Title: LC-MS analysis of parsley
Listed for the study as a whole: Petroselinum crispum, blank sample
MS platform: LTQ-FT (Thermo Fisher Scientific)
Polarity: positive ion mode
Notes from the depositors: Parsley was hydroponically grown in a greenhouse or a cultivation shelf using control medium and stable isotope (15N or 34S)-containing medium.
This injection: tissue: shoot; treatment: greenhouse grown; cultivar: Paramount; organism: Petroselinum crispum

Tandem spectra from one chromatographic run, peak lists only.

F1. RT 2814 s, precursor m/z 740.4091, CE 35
**major (over 33%)** 687.3725 / 688.0634
**moderate (8 to 33%)** 235.0246 / 646.0640 / 723.3069
**minor (up to 8%)** 235.9321 / 247.0708 / 248.9052 / 250.0302 / 279.1990 / 293.1208 / 294.1011 / 322.7839 / 323.9172 / 335.0073 / 424.1185 / 659.9379

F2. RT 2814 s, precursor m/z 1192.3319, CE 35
**major (over 33%)** 885.5660 / 1053.7983 / 1112.5803 / 1148.3586 / 1159.2196
**moderate (8 to 33%)** 891.3726 / 893.7629

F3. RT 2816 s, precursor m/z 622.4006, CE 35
**major (over 33%)** 605.1689

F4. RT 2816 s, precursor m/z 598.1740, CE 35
**major (over 33%)** 301.0578 / 302.0772 / 303.0957 / 304.1787 / 466.0703
**moderate (8 to 33%)** 464.0352 / 465.0918
**minor (up to 8%)** 436.2812

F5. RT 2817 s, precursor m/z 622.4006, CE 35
**major (over 33%)** 605.1826
**minor (up to 8%)** 309.1128

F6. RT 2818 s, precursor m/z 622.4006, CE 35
**major (over 33%)** 606.3614
**moderate (8 to 33%)** 605.6609

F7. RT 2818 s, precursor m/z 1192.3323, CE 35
**major (over 33%)** 752.5647 / 968.3107
**moderate (8 to 33%)** 388.3995 / 596.4385 / 689.3964 / 947.0027 / 1063.5527

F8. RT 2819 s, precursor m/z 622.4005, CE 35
**major (over 33%)** 605.1314

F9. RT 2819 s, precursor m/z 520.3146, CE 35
**major (over 33%)** 484.9929
**moderate (8 to 33%)** 191.0282 / 235.0213
**minor (up to 8%)** 279.0637 / 323.0729 / 366.9492

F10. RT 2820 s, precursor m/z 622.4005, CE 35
**major (over 33%)** 606.3437
**moderate (8 to 33%)** 605.7266

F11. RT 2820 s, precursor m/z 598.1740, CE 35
**major (over 33%)** 301.1461 / 302.1326 / 303.0877 / 304.1423 / 466.2064
**moderate (8 to 33%)** 464.0535 / 465.2339
**minor (up to 8%)** 436.2437 / 463.4401

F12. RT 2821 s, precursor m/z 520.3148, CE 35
**major (over 33%)** 485.0034
**moderate (8 to 33%)** 190.9423 / 235.0741
**minor (up to 8%)** 279.0020 / 323.0583 / 367.0968

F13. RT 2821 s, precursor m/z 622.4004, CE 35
**major (over 33%)** 605.5630 / 606.2668
**minor (up to 8%)** 308.9648 / 562.2409

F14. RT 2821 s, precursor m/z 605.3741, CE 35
**major (over 33%)** 265.0634 / 353.2040 / 397.4142 / 411.0413 / 473.1765 / 497.3483 / 561.1238 / 575.3441 / 587.3997
**moderate (8 to 33%)** 190.9918 / 220.9928 / 267.1577 / 325.1419 / 357.0239 / 366.8876 / 396.7495 / 425.2245 / 429.2272 / 505.4975 / 543.0382 / 562.3183 / 570.0998

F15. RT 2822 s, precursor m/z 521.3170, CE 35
**major (over 33%)** 485.4644 / 486.1559
**moderate (8 to 33%)** 236.0818
**minor (up to 8%)** 191.0494 / 192.0646 / 234.9746 / 278.9883 / 280.0938 / 324.0471 / 368.2165

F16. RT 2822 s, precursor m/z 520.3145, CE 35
**major (over 33%)** 485.0263
**moderate (8 to 33%)** 190.9359 / 234.9894
**minor (up to 8%)** 279.0728 / 323.0053 / 367.0468

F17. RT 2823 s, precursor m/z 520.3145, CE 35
**major (over 33%)** 486.0430
**moderate (8 to 33%)** 485.3120
**minor (up to 8%)** 190.8833 / 192.0321 / 235.0871 / 236.0847 / 278.9466 / 279.9948 / 324.0216 / 368.0584

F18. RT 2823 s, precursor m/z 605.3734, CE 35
**major (over 33%)** 177.0965 / 221.0896 / 264.8711 / 309.1605 / 353.0818 / 397.1929 / 429.1296 / 561.3293 / 587.2621
**moderate (8 to 33%)** 190.1123 / 204.8764 / 223.1743 / 318.0882 / 323.1212 / 367.1422 / 441.3823 / 473.4717 / 484.1981 / 516.6832 / 517.3218 / 529.0222 / 590.1451

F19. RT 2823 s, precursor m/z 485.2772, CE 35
**major (over 33%)** 146.9824 / 191.1565 / 235.1790 / 323.2667 / 457.2535 / 467.3040
**moderate (8 to 33%)** 178.9914 / 189.0873 / 233.1576 / 267.3307 / 277.2765 / 278.9978 / 321.0731 / 329.2031 / 366.9486 / 397.0982 / 427.3919 / 441.2229 / 453.2701 / 458.4365 / 471.5105 / 476.1342

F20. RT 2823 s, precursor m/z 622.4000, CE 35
**major (over 33%)** 607.2281 / 610.2155
**moderate (8 to 33%)** 462.2551 / 561.4349
**minor (up to 8%)** 265.1481 / 397.7672 / 411.8505 / 431.1982 / 432.7263 / 457.1793 / 487.1992 / 564.6033 / 609.3398

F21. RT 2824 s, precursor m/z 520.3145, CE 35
**major (over 33%)** 485.4051 / 486.1122
**moderate (8 to 33%)** 234.9871
**minor (up to 8%)** 191.0186 / 192.0996 / 236.0893 / 278.9809 / 280.0638 / 324.0013 / 368.0402

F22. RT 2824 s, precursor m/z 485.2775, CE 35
**major (over 33%)** 146.9670 / 190.9259 / 235.0340
**moderate (8 to 33%)** 178.9268 / 222.9849 / 265.0295 / 278.2145 / 278.9794 / 295.1494 / 305.3005 / 320.9978 / 323.1955 / 395.2294 / 399.1385 / 425.0409 / 441.1907 / 448.6791 / 462.7894 / 466.9708 / 468.2922
**minor (up to 8%)** 189.1232 / 439.4612

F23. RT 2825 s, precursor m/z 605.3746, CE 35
**major (over 33%)** 443.1964 / 517.1232 / 561.3751 / 577.2223 / 587.3730
**moderate (8 to 33%)** 191.1699 / 265.0738 / 267.0128 / 278.9456 / 301.0948 / 309.3272 / 391.1766 / 411.1541 / 427.3779 / 434.5070 / 452.2552 / 462.1992 / 476.5564 / 533.3403 / 543.4064 / 559.2497 / 576.0492

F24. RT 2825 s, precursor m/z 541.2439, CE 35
**major (over 33%)** 405.2743
**moderate (8 to 33%)** 523.2838
**minor (up to 8%)** 361.2834 / 406.3577 / 420.2396

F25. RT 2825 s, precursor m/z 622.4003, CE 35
**major (over 33%)** 607.3691 / 610.2770
**moderate (8 to 33%)** 443.0162 / 462.3091 / 536.3007 / 606.5345 / 609.0899
**minor (up to 8%)** 191.1992 / 309.1820 / 562.1141 / 583.1280 / 588.5672

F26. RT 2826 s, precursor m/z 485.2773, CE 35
**major (over 33%)** 146.9937 / 191.1169 / 234.9217
**moderate (8 to 33%)** 179.1040 / 277.0648 / 278.9243 / 322.8408 / 366.9760 / 399.0572 / 426.0281 / 457.3125 / 467.3132 / 469.2363
**minor (up to 8%)** 188.8568 / 233.0046 / 294.9288 / 308.2787 / 321.0805 / 348.2786 / 356.3199 / 456.2260 / 470.3888

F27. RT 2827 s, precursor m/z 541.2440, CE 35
**major (over 33%)** 405.3148
**moderate (8 to 33%)** 523.2969
**minor (up to 8%)** 497.3743 / 522.4444

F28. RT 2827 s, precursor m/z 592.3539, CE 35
**major (over 33%)** 575.1796
**moderate (8 to 33%)** 235.0428 / 279.0489 / 323.0995 / 366.9745 / 528.9357
**minor (up to 8%)** 191.0410 / 411.1707 / 455.1749 / 473.1305

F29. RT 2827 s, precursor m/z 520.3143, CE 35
**major (over 33%)** 487.1041
**moderate (8 to 33%)** 486.3914
**minor (up to 8%)** 190.9735 / 193.1031 / 234.9809 / 237.0532 / 281.0413 / 325.1487

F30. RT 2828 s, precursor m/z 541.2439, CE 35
**major (over 33%)** 405.2252
**moderate (8 to 33%)** 523.3875
**minor (up to 8%)** 452.7583

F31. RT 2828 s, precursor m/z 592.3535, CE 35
**major (over 33%)** 575.1248
**moderate (8 to 33%)** 190.9565 / 234.9337 / 278.9334 / 323.0759 / 366.9501 / 528.9980
**minor (up to 8%)** 410.9662 / 455.2184 / 473.3944

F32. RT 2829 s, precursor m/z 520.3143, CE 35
**major (over 33%)** 486.4847 / 487.0923
**moderate (8 to 33%)** 237.1489
**minor (up to 8%)** 191.0106 / 193.0246 / 234.9949 / 236.0115 / 279.9849 / 281.0234 / 325.1664 / 369.0228 / 485.1472

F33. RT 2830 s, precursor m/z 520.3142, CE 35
**major (over 33%)** 487.0259
**moderate (8 to 33%)** 486.3978
**minor (up to 8%)** 193.0238 / 235.0270 / 237.0727 / 281.0814 / 325.0984

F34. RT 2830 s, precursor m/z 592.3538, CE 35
**major (over 33%)** 575.1335
**moderate (8 to 33%)** 191.0429 / 234.9118 / 278.9919 / 323.1141 / 367.1649 / 411.0443 / 529.2165 / 574.4674
**minor (up to 8%)** 454.9856 / 473.0542 / 528.6083

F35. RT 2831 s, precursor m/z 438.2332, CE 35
**major (over 33%)** 240.9648 / 295.1798 / 395.2491 / 420.2130
**moderate (8 to 33%)** 167.0398 / 179.9064 / 192.9572 / 217.2044 / 245.0227 / 282.1490 / 289.0361 / 305.8414 / 350.4184 / 360.4008 / 385.1645 / 410.3456 / 421.0724 / 424.2090 / 429.4007
**minor (up to 8%)** 277.3339 / 299.0883 / 354.9828

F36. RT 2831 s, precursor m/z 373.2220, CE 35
**major (over 33%)** 313.2406 / 355.1728
**moderate (8 to 33%)** 154.1961 / 204.8276 / 211.1853 / 239.9471 / 255.2655 / 295.3182 / 299.1238 / 309.2097 / 311.7365 / 314.1284 / 317.1793 / 329.2120 / 330.1577 / 341.3171 / 345.4026 / 346.2417 / 358.1693 / 369.0764
**minor (up to 8%)** 220.0957 / 356.2259

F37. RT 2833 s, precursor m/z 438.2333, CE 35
**major (over 33%)** 258.8832 / 294.9998 / 420.3964
**moderate (8 to 33%)** 193.0763 / 241.0907 / 288.9329 / 394.3666 / 395.2922 / 429.5012
**minor (up to 8%)** 161.0704 / 172.0711 / 204.8771 / 231.1891 / 276.2709 / 311.9734 / 331.0155 / 358.0969 / 368.7161 / 393.4148 / 419.7527 / 421.2237 / 424.3506

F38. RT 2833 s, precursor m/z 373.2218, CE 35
**major (over 33%)** 313.1031 / 355.1218
**moderate (8 to 33%)** 154.0390 / 210.9306 / 231.0772 / 283.1296 / 285.2825 / 296.1931 / 329.3713 / 345.0955 / 345.9099 / 356.0901
**minor (up to 8%)** 193.0753 / 289.2278 / 300.3401 / 317.1588 / 326.2247 / 327.1358 / 340.8228 / 357.9582

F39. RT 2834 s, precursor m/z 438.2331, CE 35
**major (over 33%)** 241.1345 / 288.8653 / 294.9609 / 395.3370 / 420.4940
**moderate (8 to 33%)** 132.9920 / 163.2130 / 187.0945 / 203.2123 / 222.9971 / 245.1564 / 246.2955 / 259.2107 / 271.1440 / 318.1832 / 341.8465 / 394.4087 / 410.2691 / 411.3302 / 413.6894 / 421.4134
**minor (up to 8%)** 381.4627

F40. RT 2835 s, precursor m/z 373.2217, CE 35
**major (over 33%)** 313.1168 / 354.6861 / 355.3329
**moderate (8 to 33%)** 193.0388 / 206.0640 / 212.0556 / 317.1823 / 323.2736 / 328.3680 / 345.2482
**minor (up to 8%)** 119.1542 / 134.9702 / 265.0073 / 337.0802 / 342.2526 / 344.0079 / 356.1566 / 359.0475

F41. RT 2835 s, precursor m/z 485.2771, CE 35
**major (over 33%)** 148.1459 / 192.2395 / 236.0879 / 258.3047 / 300.3143 / 308.3049 / 312.2501 / 355.4318 / 362.2679 / 367.1776 / 396.4871 / 455.2748 / 468.1928 / 469.2076 / 472.4423
**moderate (8 to 33%)** 190.1899 / 263.2135 / 357.2276 / 387.3844 / 407.8850 / 444.2273 / 458.1846

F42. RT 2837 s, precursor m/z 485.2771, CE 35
**major (over 33%)** 147.0017 / 190.9286 / 235.0312 / 367.9250 / 468.2725
**moderate (8 to 33%)** 148.0245 / 191.9185 / 236.1205 / 279.2306 / 280.0504 / 292.3347 / 303.3760 / 305.9763 / 322.8785 / 342.1779 / 354.3376 / 398.0123 / 400.3347 / 405.3177 / 426.4322 / 437.0709 / 472.2935

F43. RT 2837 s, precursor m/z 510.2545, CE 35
**major (over 33%)** 262.2385 / 374.1740 / 387.1569 / 422.2033 / 437.2899 / 452.5195 / 466.4556 / 481.4467 / 491.8118
**moderate (8 to 33%)** 196.1585 / 343.0708 / 352.2484 / 358.2849 / 397.8633 / 435.1872 / 444.4722 / 451.1453 / 470.4204 / 474.0696 / 482.3373 / 492.4223 / 493.2432

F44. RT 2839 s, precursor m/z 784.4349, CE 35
**major (over 33%)** 731.0900
**moderate (8 to 33%)** 235.0296 / 271.0613 / 272.1104 / 278.9006 / 323.0661 / 337.0143 / 367.0626 / 519.1704 / 520.1984 / 652.1382 / 688.8926 / 730.3649 / 766.3904
**minor (up to 8%)** 247.0408 / 249.0175 / 293.0993 / 335.0616 / 380.9554 / 642.9979 / 651.1120 / 702.9422

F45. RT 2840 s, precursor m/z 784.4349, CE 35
**major (over 33%)** 731.0767
**moderate (8 to 33%)** 235.0209 / 271.0712 / 272.1591 / 279.0297 / 293.0439 / 322.9574 / 367.1338 / 381.0947 / 519.1026 / 520.0704 / 652.1797 / 730.2021 / 766.3982
**minor (up to 8%)** 248.9405 / 335.1987 / 337.0714 / 411.1826 / 425.0029 / 651.1276 / 688.8407 / 703.1295

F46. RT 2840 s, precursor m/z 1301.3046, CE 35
**major (over 33%)** 632.9407 / 1138.6122 / 1196.8065 / 1284.6348
**moderate (8 to 33%)** 664.2346 / 687.1569 / 1006.3173

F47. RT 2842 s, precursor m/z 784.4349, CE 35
**major (over 33%)** 731.0188
**moderate (8 to 33%)** 235.0140 / 249.0136 / 271.1626 / 279.0052 / 323.1019 / 337.0993 / 367.0897 / 381.0294 / 519.1191 / 520.1438 / 652.2969 / 688.9253 / 703.0169 / 730.3903 / 766.2265
**minor (up to 8%)** 293.0977 / 334.8591 / 411.0607 / 423.0444 / 651.6660 / 687.0288

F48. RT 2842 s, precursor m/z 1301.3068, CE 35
**major (over 33%)** 946.6626 / 1168.1057 / 1257.2491 / 1282.8176
**moderate (8 to 33%)** 614.4632

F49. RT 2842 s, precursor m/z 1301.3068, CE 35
**major (over 33%)** 551.0850 / 903.1151 / 929.3503 / 977.1237 / 1127.1948 / 1231.8862 / 1243.6157
**moderate (8 to 33%)** 555.3802 / 838.0377 / 1125.1731

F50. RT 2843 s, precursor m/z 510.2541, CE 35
**major (over 33%)** 261.0999 / 321.1439 / 480.2980 / 492.3505 / 493.1548 / 501.5861
**moderate (8 to 33%)** 173.9156 / 301.2678 / 315.8764 / 343.2638 / 374.1695 / 421.2348 / 430.2585 / 452.2524 / 456.4801 / 461.2168 / 462.2591 / 464.3036 / 466.5218 / 482.3837 / 489.9106 / 494.2726

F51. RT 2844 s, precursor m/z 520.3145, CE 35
**major (over 33%)** 484.9869
**moderate (8 to 33%)** 191.0489 / 235.0574 / 279.0150
**minor (up to 8%)** 322.9605 / 366.9358

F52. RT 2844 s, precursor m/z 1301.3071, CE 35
**major (over 33%)** 712.3335 / 777.4058 / 829.5670 / 1136.6514 / 1241.5190
**moderate (8 to 33%)** 1082.3916

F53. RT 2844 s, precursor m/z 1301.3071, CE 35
**major (over 33%)** 675.3005 / 783.0406 / 989.0365 / 1283.6238
**moderate (8 to 33%)** 787.4337 / 885.3922 / 962.7955 / 1226.8092 / 1239.7695

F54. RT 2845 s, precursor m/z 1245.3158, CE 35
**major (over 33%)** 651.2400 / 1170.1196

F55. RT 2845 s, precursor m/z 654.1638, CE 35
**major (over 33%)** 271.0535 / 272.1165 / 273.0966 / 274.1328
**moderate (8 to 33%)** 434.1251 / 435.1028 / 436.0888 / 492.2379
**minor (up to 8%)** 433.1660

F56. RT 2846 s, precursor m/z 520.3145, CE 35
**major (over 33%)** 485.0170
**moderate (8 to 33%)** 190.9863 / 234.9731 / 279.0135
**minor (up to 8%)** 322.9741 / 366.9640

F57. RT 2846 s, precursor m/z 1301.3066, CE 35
**major (over 33%)** 488.9940 / 519.0942 / 605.6028 / 633.0143 / 652.2695 / 903.7930 / 925.3302 / 1103.5549 / 1109.0023 / 1139.4006 / 1153.8530 / 1265.7750

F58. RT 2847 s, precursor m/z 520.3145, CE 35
**major (over 33%)** 485.9809
**minor (up to 8%)** 190.9146 / 192.0413 / 234.9089 / 236.0761 / 279.0064 / 280.0414 / 368.1327

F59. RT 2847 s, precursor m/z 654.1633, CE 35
**major (over 33%)** 271.0568 / 272.1173 / 273.0928
**moderate (8 to 33%)** 274.1258 / 434.1189 / 435.0527 / 436.0765
**minor (up to 8%)** 433.2452 / 492.2787

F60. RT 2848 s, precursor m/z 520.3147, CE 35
**major (over 33%)** 484.9965
**moderate (8 to 33%)** 235.0168
**minor (up to 8%)** 191.0395 / 279.1021 / 322.9937 / 367.0438

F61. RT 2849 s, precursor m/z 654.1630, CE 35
**major (over 33%)** 271.1016 / 272.0866 / 273.0630
**moderate (8 to 33%)** 274.1723 / 434.0759 / 435.1906 / 436.2202
**minor (up to 8%)** 433.1060 / 491.3719 / 492.1943

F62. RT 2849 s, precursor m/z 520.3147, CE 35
**major (over 33%)** 485.3797 / 486.0897
**minor (up to 8%)** 190.9949 / 191.9822 / 235.0487 / 236.0370 / 273.1160 / 278.8428 / 280.0030 / 323.9878 / 368.0085

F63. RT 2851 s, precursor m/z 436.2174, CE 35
**major (over 33%)** 272.1749 / 273.2313 / 301.2117 / 397.8303 / 408.3643 / 417.7717 / 418.3816 / 419.4540
**moderate (8 to 33%)** 166.0859 / 229.1241 / 259.3276 / 327.0436 / 333.3766 / 334.3728 / 342.7893 / 348.3889 / 349.3073 / 365.2888 / 376.2399 / 378.4615 / 380.4571 / 422.1333
